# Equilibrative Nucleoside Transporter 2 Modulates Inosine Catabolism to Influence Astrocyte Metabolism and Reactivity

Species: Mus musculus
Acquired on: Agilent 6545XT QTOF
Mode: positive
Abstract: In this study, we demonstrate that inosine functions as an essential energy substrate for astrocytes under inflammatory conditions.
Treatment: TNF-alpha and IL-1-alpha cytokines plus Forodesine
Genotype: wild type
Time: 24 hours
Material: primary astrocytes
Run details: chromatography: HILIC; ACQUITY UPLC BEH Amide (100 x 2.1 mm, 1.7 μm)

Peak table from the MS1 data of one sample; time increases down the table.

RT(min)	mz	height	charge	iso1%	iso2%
1.26	758.219	3.3e2	-	-	-
1.26	203.977	3.2e2	-	-	-
1.26	390.919	3.0e2	-	-	-
1.26	272.929	2.9e2	-	-	-
1.27	128.107	1.1e3	-	-	-
1.27	110.060	1.0e3	-	-	-
1.27	140.107	9.0e2	-	-	-
1.27	109.101	8.2e2	-	-	-
1.27	216.123	7.9e2	-	-	-
1.27	113.060	7.7e2	-	-	-
1.27	226.158	7.5e2	-	-	-
1.27	213.146	6.4e2	-	-	-
1.27	180.138	6.2e2	-	-	-
1.27	109.076	6.1e2	-	-	-
1.27	94.065	5.9e2	-	-	-
1.27	155.107	5.4e2	-	-	-
1.27	168.137	5.4e2	-	-	-
1.27	205.134	5.4e2	-	-	-
1.27	126.091	5.1e2	-	-	-
1.27	164.107	5.1e2	-	-	-
1.27	210.150	4.8e2	-	-	-
1.27	175.151	4.6e2	-	-	-
1.27	238.181	4.6e2	-	-	-
1.27	212.128	4.4e2	-	-	-
1.27	172.096	4.0e2	-	-	-
1.27	242.136	3.7e2	-	-	-
1.27	208.132	3.4e2	-	-	-
1.27	248.237	2.9e2	-	-	-
1.28	101.071	1.2e3	-	-	-
1.28	102.091	1.1e3	-	-	-
1.28	96.044	8.3e2	-	-	-
1.28	101.060	7.4e2	-	-	-
1.28	95.060	6.6e2	-	-	-
1.28	85.065	5.6e2	-	-	-
1.28	186.113	5.3e2	-	-	-
1.28	265.135	5.1e2	-	-	-
1.28	168.103	5.1e2	-	-	-
1.28	135.081	3.9e2	-	-	-
1.28	182.118	3.7e2	-	-	-
1.28	165.102	3.6e2	-	-	-
1.29	321.130	1.2e3	-	-	-
1.29	96.068	9.4e2	-	-	-
1.29	158.027	8.7e2	-	-	-
1.29	169.133	8.3e2	-	-	-
1.29	228.117	8.2e2	-	-	-
1.29	87.044	6.7e2	-	-	-
1.29	98.006	6.7e2	-	-	-
1.29	112.076	6.6e2	-	-	-
1.29	100.952	5.1e2	-	-	-
1.29	171.988	4.8e2	-	-	-
1.29	295.154	3.9e2	-	-	-
1.29	153.101	3.4e2	-	-	-
1.30	82.029	1.2e3	-	-	-
1.30	100.113	1.1e3	-	-	-
1.30	299.985	1.0e3	-	-	-
1.30	114.058	9.7e2	-	-	-
1.30	110.071	8.8e2	-	-	-
1.30	246.036	8.7e2	-	-	-
1.30	131.027	8.2e2	-	-	-
1.30	203.109	8.2e2	-	-	-
1.30	272.975	7.5e2	-	-	-
1.30	168.065	6.9e2	-	-	-
1.30	98.060	6.5e2	-	-	-
1.30	255.955	5.9e2	-	-	-
1.30	250.990	4.8e2	-	-	-
1.30	127.086	4.5e2	-	-	-
1.30	113.071	4.5e2	-	-	-
1.30	483.025	4.2e2	-	-	-
1.30	401.262	4.1e2	-	-	-
1.31	171.149	1.2e3	-	-	-
1.31	163.043	1.2e3	-	-	-
1.31	82.053	1.1e3	-	-	-
1.31	124.086	9.7e2	-	-	-
1.31	102.012	9.6e2	-	-	-
1.31	453.342	6.6e2	-	-	-
1.31	444.116	4.9e2	-	-	-
1.31	138.938	7.0e2	-	-	-
1.31	182.190	4.7e2	-	-	-
1.32	290.930	7.7e2	-	-	-
1.32	199.054	5.8e2	-	-	-
1.32	168.011	5.3e2	-	-	-
1.33	132.065	5.7e2	-	-	-
1.33	267.147	5.7e2	-	-	-
1.33	285.098	5.1e2	-	-	-
1.33	137.098	4.3e2	-	-	-
1.33	223.132	3.0e2	-	-	-
1.34	282.191	1.0e3	-	-	-
1.34	251.125	7.3e2	-	-	-
1.34	100.040	4.0e2	-	-	-
1.34	78.956	3.3e2	-	-	-
1.35	253.201	7.0e2	-	-	-
1.35	227.127	3.8e2	-	-	-
1.35	171.101	3.4e2	-	-	-
1.36	606.368	4.2e2	-	-	-
1.36	267.120	3.8e2	-	-	-
1.36	313.185	3.7e2	-	-	-
1.36	175.053	1.1e3	-	-	-
1.36	99.044	7.2e2	-	-	-
1.36	169.086	7.0e2	-	-	-
1.36	174.076	6.5e2	-	-	-
1.36	584.356	3.8e2	-	-	-
1.37	269.159	5.3e2	-	-	-
1.37	209.154	3.9e2	-	-	-
1.37	213.104	3.6e2	-	-	-
1.37	628.381	3.5e2	-	-	-
1.37	172.132	2.4e2	-	-	-
1.38	244.190	7.9e2	-	-	-
1.38	208.169	3.8e2	-	-	-
1.38	291.141	3.1e2	-	-	-
1.39	225.132	6.9e2	-	-	-
1.39	198.185	6.4e2	-	-	-
1.39	227.164	5.5e2	-	-	-
1.39	318.939	3.5e2	-	-	-
1.39	118.122	3.2e2	-	-	-
1.40	153.091	5.3e2	-	-	-
1.40	251.982	3.8e2	-	-	-
1.41	247.114	4.3e2	-	-	-
1.41	413.265	3.3e2	-	-	-
1.41	146.926	3.2e2	-	-	-
1.41	115.076	5.4e2	-	-	-
1.41	111.044	5.3e2	-	-	-
1.41	141.091	3.6e2	-	-	-
1.41	255.091	2.8e2	-	-	-
1.42	125.096	4.2e2	-	-	-
1.42	208.154	3.7e2	-	-	-
1.42	449.358	3.5e2	-	-	-
1.43	193.122	3.4e2	-	-	-
1.44	195.099	7.9e2	-	-	-
1.44	195.138	4.5e2	-	-	-
1.46	183.102	5.3e2	-	-	-
1.46	461.133	4.6e2	-	-	-
1.46	128.070	8.6e2	-	-	-
1.46	383.990	8.4e2	-	-	-
1.46	222.113	5.4e2	-	-	-
1.47	404.087	8.0e2	-	-	-
1.47	336.974	5.8e2	-	-	-
1.47	212.165	4.7e2	-	-	-
1.47	166.086	4.3e2	-	-	-
1.48	283.949	1.1e3	-	-	-
1.48	421.328	6.5e2	-	-	-
1.48	447.344	4.0e2	-	-	-
1.48	55.054	3.6e2	-	-	-
1.48	102.091	3.4e2	-	-	-
1.48	252.158	3.1e2	-	-	-
1.48	81.913	3.0e2	-	-	-
1.49	93.070	5.0e2	-	-	-
1.50	134.081	4.3e2	-	-	-
1.50	135.081	2.4e2	-	-	-
1.51	300.969	9.9e2	-	-	-
1.51	263.012	4.8e2	-	-	-
1.51	241.031	5.4e2	-	-	-
1.54	100.040	4.4e2	-	-	-
1.55	156.112	4.6e2	-	-	-
1.55	129.023	4.0e2	-	-	-
1.55	123.117	2.8e2	-	-	-
1.56	151.114	3.6e2	-	-	-
1.56	208.100	2.9e2	-	-	-
1.58	84.045	1.2e3	-	-	-
1.58	85.065	2.8e2	-	-	-
1.60	94.065	4.5e2	-	-	-
1.60	199.191	4.2e2	-	-	-
1.61	126.074	9.1e2	-	-	-
1.61	149.082	4.5e2	-	-	-
1.62	168.065	8.1e2	-	-	-
1.62	152.107	4.1e2	-	-	-
1.62	198.148	3.9e2	-	-	-
1.63	80.050	1.2e3	-	-	-
1.63	130.086	6.3e2	-	-	-
1.63	110.059	4.1e2	-	-	-
1.63	296.243	3.2e2	-	-	-
1.64	169.133	3.4e2	-	-	-
1.64	113.115	3.2e2	-	-	-
1.65	137.097	4.2e2	-	-	-
1.66	99.055	3.5e2	-	-	-
1.66	143.117	6.4e2	-	-	-
1.66	98.060	4.5e2	-	-	-
1.66	127.086	3.6e2	-	-	-
1.66	154.085	2.9e2	-	-	-
1.67	160.901	9.1e2	-	-	-
1.67	181.124	3.4e2	-	-	-
1.68	94.040	1.1e3	-	-	-
1.68	211.134	3.5e2	-	-	-
1.70	124.076	1.1e3	-	-	-
1.70	260.185	7.9e2	-	-	-
1.70	107.070	4.9e2	-	-	-
1.70	241.002	4.5e2	-	-	-
1.71	178.134	7.1e2	-	-	-
1.72	200.037	4.6e2	-	-	-
1.72	234.917	4.6e2	-	-	-
1.73	223.977	8.2e2	-	-	-
1.73	134.060	4.7e2	-	-	-
1.74	181.126	2.8e2	-	-	-
1.74	239.127	2.7e2	-	-	-
1.75	231.080	2.6e2	-	-	-
1.75	196.082	7.7e2	-	-	-
1.75	250.987	3.1e2	-	-	-
1.75	141.091	2.9e2	-	-	-
1.76	94.065	4.5e2	-	-	-
1.76	202.105	3.1e2	-	-	-
1.77	132.102	4.6e2	-	-	-
